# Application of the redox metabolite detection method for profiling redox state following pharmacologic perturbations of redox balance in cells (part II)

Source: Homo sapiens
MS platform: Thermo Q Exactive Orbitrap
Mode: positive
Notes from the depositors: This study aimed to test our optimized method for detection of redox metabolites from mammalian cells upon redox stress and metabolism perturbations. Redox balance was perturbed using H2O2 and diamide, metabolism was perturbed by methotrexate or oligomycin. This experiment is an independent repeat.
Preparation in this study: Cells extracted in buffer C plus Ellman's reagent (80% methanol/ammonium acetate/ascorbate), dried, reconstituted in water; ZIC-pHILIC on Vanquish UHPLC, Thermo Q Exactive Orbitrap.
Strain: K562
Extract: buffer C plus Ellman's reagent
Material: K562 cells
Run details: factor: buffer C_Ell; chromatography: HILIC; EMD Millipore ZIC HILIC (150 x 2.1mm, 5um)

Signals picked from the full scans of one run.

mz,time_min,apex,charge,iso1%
664.115,9.13,4.3e7,1,26
332.561,9.13,1.3e7,2,22
146.092,9.13,7.1e6,-,-
101.071,9.13,5.7e6,1,5
123.055,9.13,4.4e6,1,10
147.070,9.13,3.2e6,-,-
169.058,9.13,2.7e6,-,-
130.054,9.13,2.1e6,-,-
542.068,9.13,1.6e6,1,16
73.790,9.13,1.5e6,-,-
147.068,9.13,1.4e6,-,-
147.082,9.16,3.1e6,-,-
130.055,9.16,2.6e6,-,-
130.044,9.16,2.3e6,-,-
102.055,9.16,1.6e6,-,-
147.076,9.20,4.9e8,1,5
130.050,9.20,3.6e8,1,5
84.044,9.20,2.1e7,1,6
128.018,9.20,3.8e6,-,-
148.073,9.20,3.5e6,-,-
522.120,9.20,1.6e6,-,-
171.076,9.20,1.1e6,-,-
147.083,9.23,2.6e6,-,-
131.047,9.23,1.2e6,-,-
147.085,9.23,1.1e6,-,-
141.018,9.27,3.3e6,-,-
116.034,9.27,2.8e6,-,-
126.022,9.31,1.2e8,1,2
251.036,9.31,9.6e6,1,5
87.055,9.31,7.9e6,1,4
501.066,9.31,2.4e6,1,10
508.104,9.31,2.0e6,1,15
626.079,9.31,1.4e6,-,-
376.051,9.31,1.4e6,-,-
633.118,9.31,1.3e6,-,-
127.021,9.31,1.1e6,-,-
361.182,9.34,3.4e6,1,14
88.039,9.34,1.2e6,-,-
74.024,9.34,1.2e6,-,-
473.119,9.34,1.1e6,1,24
133.061,9.38,1.2e8,1,4
116.034,9.38,9.0e6,1,4
90.055,9.41,4.9e7,1,4
177.039,9.41,3.1e7,1,7
104.070,9.41,2.6e7,-,-
86.060,9.41,4.2e6,1,7
129.018,9.41,3.8e6,-,-
194.066,9.41,3.4e6,-,-
95.013,9.41,1.6e6,-,-
773.075,9.41,1.3e6,1,21
156.077,9.45,2.8e7,-,-
141.018,9.45,7.7e6,1,6
155.042,9.45,2.1e6,-,-
148.004,9.45,1.8e6,-,-
398.032,9.45,1.4e6,-,-
523.048,9.45,1.3e6,1,12
204.043,9.45,1.1e6,-,-
333.085,9.48,1.1e8,1,11
90.055,9.48,2.4e7,-,-
199.021,9.48,1.4e7,1,7
227.113,9.48,1.0e7,1,11
87.044,9.48,5.2e6,1,4
537.041,9.48,1.6e6,1,23
355.067,9.52,4.0e6,1,10
399.144,9.55,4.5e7,1,16
298.096,9.55,2.8e6,1,12
250.093,9.55,1.3e6,-,-
106.050,9.59,7.6e6,-,-
216.063,9.63,4.7e6,-,-
76.039,9.63,3.2e6,-,-
516.151,9.63,1.3e6,-,-
125.000,9.66,5.5e6,-,-
389.121,9.66,2.6e6,-,-
184.059,9.66,2.0e6,-,-
399.129,9.66,1.9e6,-,-
427.105,9.66,1.9e6,-,-
395.160,9.66,1.8e6,-,-
184.102,9.66,1.6e6,-,-
582.209,9.66,1.3e6,-,-
187.080,9.66,1.1e6,-,-
184.066,9.70,1.4e7,-,-
184.064,9.70,1.2e7,-,-
184.062,9.70,5.1e6,-,-
184.139,9.70,3.2e6,-,-
184.057,9.70,2.2e6,-,-
184.073,9.73,1.9e9,1,6
367.138,9.73,3.3e8,1,12
550.205,9.73,1.2e7,1,20
339.107,9.73,5.8e6,1,12
206.055,9.73,5.2e6,-,-
84.044,9.73,5.2e6,-,-
86.096,9.73,1.9e6,-,-
156.042,9.73,1.6e6,-,-
148.060,9.77,1.3e8,1,5
130.050,9.77,2.9e7,-,-
185.070,9.77,6.8e6,-,-
102.055,9.77,5.3e6,-,-
176.055,9.77,3.2e6,-,-
367.114,9.77,2.3e6,-,-
98.984,9.77,2.1e6,-,-
158.045,9.77,1.3e6,-,-
184.083,9.81,8.2e6,-,-
176.103,9.84,3.2e6,-,-
159.076,9.84,3.0e6,-,-
710.116,9.88,1.2e6,1,40
184.087,9.88,1.2e6,-,-
184.009,9.88,1.2e6,-,-
688.133,9.91,1.3e7,1,26
162.076,9.91,1.4e6,-,-
505.069,9.95,1.9e8,1,20
134.045,9.95,8.8e6,1,5
306.075,9.95,5.8e6,1,11
88.039,9.95,1.2e6,-,-
116.034,9.95,1.1e6,-,-
262.050,9.98,5.3e6,-,-
527.051,9.98,2.5e6,1,25
173.021,9.98,2.2e6,-,-
428.036,10.05,5.6e6,1,10
716.103,10.09,4.7e6,1,28
489.114,10.09,1.6e6,1,15
339.069,10.09,1.4e6,-,-
448.047,10.09,1.1e6,1,18
131.118,10.13,2.2e6,-,-
445.060,10.13,1.2e6,-,-
212.043,10.16,1.4e8,1,4
104.107,10.16,4.8e7,1,6
423.078,10.16,2.4e7,1,8
395.108,10.16,1.2e7,1,10
132.077,10.16,9.9e6,1,5
114.066,10.16,3.9e6,1,5
634.113,10.16,3.7e6,1,18
276.118,10.16,1.6e6,1,17
213.040,10.16,1.4e6,-,-
245.113,10.20,2.8e6,1,13
405.009,10.20,1.2e6,-,-
608.088,10.23,1.3e7,1,19
204.086,10.23,5.6e6,1,9
114.091,10.23,2.3e6,1,8
819.123,10.23,1.9e6,1,36
138.055,10.23,1.7e6,1,8
104.107,10.34,4.4e7,-,-
122.071,10.34,2.9e6,-,-
265.111,10.41,1.7e7,1,12
231.097,10.41,1.4e6,1,9
399.144,10.41,1.3e6,1,17
156.077,10.45,8.3e6,1,6
241.031,10.45,1.1e6,-,-
146.165,10.49,5.8e6,1,8
144.048,10.49,1.2e6,-,-
74.096,10.60,3.0e6,-,-
118.086,10.60,2.0e6,-,-
204.086,10.67,1.6e6,1,9
416.860,10.70,1.1e6,-,-
136.062,10.74,1.2e6,-,-
223.074,10.78,1.5e7,1,7
335.073,10.78,2.5e6,1,9
118.086,10.78,2.2e6,-,-
283.018,10.78,1.5e6,1,9
239.139,10.78,1.1e6,1,16
279.047,10.81,7.7e6,1,7
156.077,10.81,4.5e6,-,-
98.984,10.81,1.4e6,-,-
147.076,10.81,1.3e6,-,-
248.087,10.81,1.1e6,1,11
184.049,10.81,1.1e6,-,-
203.052,10.85,1.8e7,1,6
198.097,10.85,6.1e6,1,6
383.115,10.85,2.5e6,1,11
243.026,10.85,2.2e6,1,8
171.113,10.85,2.0e6,1,11
529.985,10.85,1.4e6,-,-
244.079,10.85,1.4e6,-,-
725.925,10.85,1.2e6,1,21
214.091,10.85,1.1e6,1,7
360.139,10.88,1.2e6,1,14
212.095,10.92,2.3e7,1,7
348.070,10.92,2.9e6,1,11
428.036,10.92,2.5e6,1,11
397.164,10.92,1.2e6,-,-
710.034,10.92,1.2e6,1,35
273.036,10.92,1.1e6,1,11
508.002,10.96,5.9e7,1,11
529.970,10.96,4.7e6,1,28
570.998,10.96,1.6e6,1,26
627.948,10.96,1.1e6,1,26
337.171,10.99,1.4e6,1,12
405.009,11.14,9.1e6,1,10
584.088,11.14,4.0e6,1,17
422.035,11.14,3.2e6,1,9
291.129,11.17,5.1e6,1,10
303.047,11.21,1.2e6,1,9
175.144,11.24,2.4e6,1,9
305.097,11.35,1.1e7,1,11
427.095,11.35,1.0e7,1,14
350.155,11.35,6.3e6,1,14
148.060,11.35,3.1e6,1,7
327.079,11.35,2.5e6,1,12
283.018,11.35,1.7e6,1,6
225.016,11.35,1.4e6,1,7
127.039,11.35,1.2e6,1,8
243.026,11.35,1.1e6,1,8
375.114,11.39,5.0e6,1,14
242.641,11.43,5.2e6,2,23
74.096,11.43,3.0e6,-,-
203.150,11.46,8.7e6,1,8
277.102,11.46,2.7e6,1,10
187.000,11.46,1.1e6,-,-
156.077,11.61,2.9e6,-,-
205.154,11.79,1.1e6,1,10
635.140,11.83,2.1e6,1,23
146.165,11.83,1.6e6,1,7
613.158,11.86,1.1e7,1,24
307.083,11.90,3.4e6,2,22
484.975,12.04,1.1e7,1,10
502.002,12.04,6.8e6,1,10
263.087,12.04,2.8e6,1,10
506.944,12.04,1.7e6,1,28
245.076,12.04,1.1e6,1,11
249.071,12.08,1.4e6,1,9
506.958,12.12,1.3e6,1,10
259.021,12.12,1.3e6,1,9
322.992,12.23,6.0e6,1,6
341.003,12.23,2.6e6,1,7
210.061,12.23,2.3e6,1,7
362.985,12.23,1.8e6,1,7
189.160,12.30,5.7e6,1,10
215.016,12.33,2.4e6,1,6
483.991,12.37,3.9e6,1,10
118.086,12.52,2.5e6,-,-
369.249,12.52,1.1e6,1,19
710.077,12.52,1.1e6,-,-
116.071,12.55,5.8e6,1,6
133.097,12.55,4.4e6,1,6
115.087,12.59,1.8e6,1,5
243.965,12.80,1.5e6,1,7
161.128,12.88,5.0e6,1,9
146.165,12.88,2.7e6,-,-
405.009,13.06,1.6e6,1,9
598.067,13.06,1.1e6,1,19
523.998,13.09,3.0e6,1,12
137.071,13.28,2.1e7,-,-
137.071,13.46,2.7e7,1,8
146.165,13.57,7.5e6,-,-
358.200,13.57,2.3e6,1,15
169.095,13.57,1.5e6,-,-
147.113,13.60,2.8e7,1,7
130.086,13.60,1.4e7,1,5
246.181,13.60,2.2e6,1,12
322.076,13.68,7.5e6,1,11
344.058,13.68,2.8e6,1,14
175.119,13.75,5.4e6,-,-
118.086,13.79,2.2e6,-,-
74.096,14.00,2.5e6,-,-
175.119,14.08,3.4e8,1,7
386.206,14.08,3.6e6,1,16
158.092,14.08,2.8e6,-,-
349.230,14.11,1.3e7,1,12
176.116,14.11,4.7e6,1,5
371.212,14.11,4.2e6,-,-
175.127,14.11,2.4e6,-,-
523.342,14.11,2.0e6,1,22
175.125,14.11,1.7e6,-,-
185.127,14.15,1.9e6,-,-
130.097,14.15,1.7e6,-,-
175.112,14.18,2.2e6,-,-
118.086,14.18,1.9e6,-,-
116.070,14.18,1.4e6,1,9
175.113,14.22,1.8e6,-,-
197.101,14.26,2.8e6,1,7
129.138,14.36,1.1e6,-,-
189.134,14.62,1.5e6,1,8
74.096,14.73,3.0e6,-,-
276.195,14.84,3.2e6,-,-
118.086,16.59,2.5e6,-,-
128.953,18.45,1.8e6,-,-
146.165,18.63,1.1e7,-,-
129.138,18.63,1.5e6,1,6
234.077,18.81,1.3e6,1,8
128.957,18.85,1.2e6,-,-
581.837,18.88,1.2e6,1,13
393.863,18.88,1.1e6,-,-
128.953,18.92,2.3e8,1,1
340.881,18.92,4.3e7,1,4
168.946,18.92,2.8e7,1,1
402.881,18.92,9.5e6,-,-
208.938,18.92,5.9e6,-,-
486.864,18.92,4.2e6,1,9
570.846,18.92,4.1e6,1,7
252.928,18.92,3.7e6,-,-
676.809,18.92,3.1e6,1,12
314.902,18.92,3.1e6,-,-
654.828,18.92,2.9e6,1,15
358.892,18.92,2.4e6,-,-
782.773,18.92,2.0e6,1,14
380.899,18.92,1.7e6,-,-
435.854,18.92,1.7e6,-,-
420.866,18.92,1.7e6,-,-
822.792,18.92,1.4e6,-,-
906.774,18.92,1.3e6,1,9
354.894,18.92,1.3e6,-,-
826.738,18.92,1.3e6,1,11
539.846,18.92,1.2e6,-,-
612.836,18.92,1.2e6,-,-
499.827,18.92,1.1e6,1,9
234.917,18.96,8.7e7,1,2
274.909,18.96,7.3e7,1,2
380.874,18.96,2.8e7,1,4
446.845,18.96,2.4e7,1,5
552.810,18.96,1.3e7,1,5
486.838,18.96,1.3e7,1,5
318.899,18.96,1.1e7,1,4
424.863,18.96,1.0e7,1,6
508.846,18.96,5.9e6,1,7
530.828,18.96,5.8e6,1,5
636.791,18.96,5.4e6,1,8
296.917,18.96,5.2e6,1,4
592.802,18.96,5.2e6,1,6
592.828,18.96,4.9e6,1,7
658.773,18.96,4.7e6,1,7
614.809,18.96,4.4e6,-,-
464.882,18.96,3.5e6,1,8
698.791,18.96,3.2e6,1,9
720.774,18.96,2.6e6,-,-
804.757,18.96,2.0e6,1,8
526.883,18.96,2.0e6,-,-
764.737,18.96,1.9e6,1,12
632.846,18.96,1.9e6,-,-
698.764,18.96,1.7e6,1,11
738.810,18.96,1.6e6,-,-
128.958,18.96,1.5e6,-,-
541.819,18.96,1.4e6,-,-
760.791,18.96,1.3e6,-,-
716.828,18.96,1.3e6,-,-
665.819,18.96,1.3e6,-,-
742.756,18.96,1.2e6,-,-
466.855,18.96,1.1e6,-,-
548.865,18.99,1.9e6,-,-
128.959,19.06,1.3e6,-,-
250.891,19.42,1.1e6,-,-
144.927,19.46,4.7e6,1,1
282.839,19.53,1.2e6,-,-
160.901,19.60,9.7e6,1,1
298.813,19.64,2.6e6,1,2
216.867,19.64,1.4e6,-,-
176.875,19.68,4.3e7,1,1
314.787,19.71,5.6e6,1,3
232.841,19.71,2.9e6,-,-
276.831,19.71,2.1e6,1,2
376.787,19.71,1.6e6,1,4
414.743,19.71,1.2e6,1,3
94.930,19.75,8.2e6,-,-
370.753,19.75,1.6e6,-,-
96.928,19.75,1.3e6,-,-
250.050,19.79,2.3e6,1,7
144.927,20.40,1.1e6,-,-
74.096,20.62,2.5e6,-,-
